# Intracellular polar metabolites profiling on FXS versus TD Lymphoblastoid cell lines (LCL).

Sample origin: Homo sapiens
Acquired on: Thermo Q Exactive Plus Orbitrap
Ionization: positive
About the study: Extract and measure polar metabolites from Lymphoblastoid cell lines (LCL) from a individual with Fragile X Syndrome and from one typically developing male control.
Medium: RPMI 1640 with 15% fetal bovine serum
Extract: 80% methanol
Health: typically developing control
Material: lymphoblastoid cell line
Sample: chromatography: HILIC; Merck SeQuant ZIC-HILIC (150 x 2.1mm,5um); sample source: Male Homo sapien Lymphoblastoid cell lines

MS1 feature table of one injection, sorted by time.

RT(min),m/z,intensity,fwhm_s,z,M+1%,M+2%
2.16,403.175,2.7e5,11,-,-,-
2.16,177.112,2.7e5,9,-,-,-
2.16,313.164,2.7e5,9,-,-,-
2.16,192.102,2.6e5,9,-,-,-
2.16,179.128,2.4e5,11,-,-,-
2.16,350.217,2.2e5,13,-,-,-
2.16,285.170,2.1e5,13,-,-,-
2.16,378.248,2.1e5,10,-,-,-
2.16,448.291,2.1e5,17,-,-,-
2.16,239.128,2.0e5,14,-,-,-
2.16,300.217,1.9e5,17,-,-,-
2.16,235.154,1.7e5,9,-,-,-
2.16,721.593,1.6e5,24,-,-,-
2.16,246.170,1.6e5,14,-,-,-
2.16,251.200,1.5e5,13,-,-,-
2.16,243.159,1.4e5,11,-,-,-
2.16,207.138,1.4e5,13,-,-,-
2.16,296.243,1.4e5,17,-,-,-
2.16,197.154,1.3e5,11,-,-,-
2.16,125.096,1.2e5,23,-,-,-
2.16,288.180,1.2e5,14,-,-,-
2.16,271.227,1.2e5,6,-,-,-
2.18,211.133,3.0e5,17,-,-,-
2.18,376.233,2.9e5,16,-,-,-
2.18,336.238,2.7e5,10,-,-,-
2.18,380.164,2.2e5,9,-,-,-
2.18,196.154,2.0e5,7,-,-,-
2.18,258.206,1.9e5,17,-,-,-
2.18,522.355,1.9e5,10,-,-,-
2.18,200.165,1.6e5,14,-,-,-
2.18,223.133,1.5e5,10,-,-,-
2.18,241.143,1.5e5,20,-,-,-
2.18,101.060,1.4e5,20,-,-,-
2.18,306.191,1.3e5,9,-,-,-
2.18,109.065,1.0e5,14,-,-,-
2.20,259.202,2.5e5,10,-,-,-
2.20,336.202,1.9e5,19,-,-,-
2.20,731.606,1.5e5,20,-,-,-
2.20,215.176,1.5e5,7,-,-,-
2.20,165.091,1.2e5,32,-,-,-
2.20,133.101,1.2e5,22,-,-,-
2.20,195.102,1.1e5,19,-,-,-
2.23,169.086,2.4e5,16,-,-,-
2.23,259.154,2.0e5,9,-,-,-
2.23,155.107,1.8e5,22,-,-,-
2.23,253.143,1.3e5,17,-,-,-
2.23,151.112,1.3e5,23,-,-,-
2.23,352.233,1.3e5,9,-,-,-
2.23,159.117,1.1e5,7,-,-,-
2.23,232.154,8.7e4,17,-,-,-
2.25,179.107,3.6e5,10,-,-,-
2.25,608.385,3.6e5,9,-,-,-
2.25,237.170,2.8e5,9,-,-,-
2.25,172.133,2.6e5,16,-,-,-
2.25,169.122,2.1e5,13,-,-,-
2.25,815.634,1.9e5,29,1,51,-
2.25,256.191,1.5e5,11,-,-,-
2.25,257.222,1.5e5,12,-,-,-
2.25,238.180,1.4e5,7,-,-,-
2.25,790.561,1.2e5,22,-,-,-
2.25,127.123,1.1e5,12,-,-,-
2.25,362.253,1.0e5,10,-,-,-
2.25,108.081,1.0e5,113,-,-,-
2.25,370.368,9.1e4,9,-,-,-
2.28,260.186,3.2e5,10,-,-,-
2.28,183.102,1.7e5,26,-,-,-
2.28,502.498,1.3e5,10,-,-,-
2.28,467.159,7.8e4,7,-,-,-
2.30,313.321,3.0e5,12,-,-,-
2.30,813.683,2.8e5,26,1,56,-
2.30,198.185,2.7e5,9,-,-,-
2.30,273.254,1.9e5,19,-,-,-
2.30,418.246,1.5e5,7,-,-,-
2.30,180.175,1.3e5,7,-,-,-
2.30,453.210,1.3e5,10,-,-,-
2.30,333.263,1.3e5,12,-,-,-
2.30,331.109,1.2e5,7,-,-,-
2.30,156.138,1.1e5,20,-,-,-
2.30,301.285,1.1e5,6,-,-,-
2.30,787.667,1.1e5,20,-,-,-
2.32,163.112,3.3e5,10,-,-,-
2.32,174.113,2.4e5,12,-,-,-
2.32,275.147,2.2e5,9,-,-,-
2.32,247.094,1.6e5,13,-,-,-
2.32,393.209,1.6e5,6,-,-,-
2.32,122.097,7.9e4,46,-,-,-
2.35,193.144,3.1e5,9,-,-,-
2.35,343.295,3.1e5,10,-,-,-
2.35,404.228,1.8e5,7,-,-,-
2.35,434.181,1.8e5,6,-,-,-
2.35,213.112,1.7e5,12,-,-,-
2.35,374.220,1.7e5,9,-,-,-
2.35,462.212,1.6e5,6,-,-,-
2.35,190.032,1.6e5,6,-,-,-
2.35,417.154,1.3e5,7,-,-,-
2.35,158.118,9.2e4,30,-,-,-
2.37,89.060,3.3e5,12,-,-,-
2.37,327.144,2.8e5,9,-,-,-
2.37,202.086,2.5e5,9,-,-,-
2.37,210.170,2.2e5,9,-,-,-
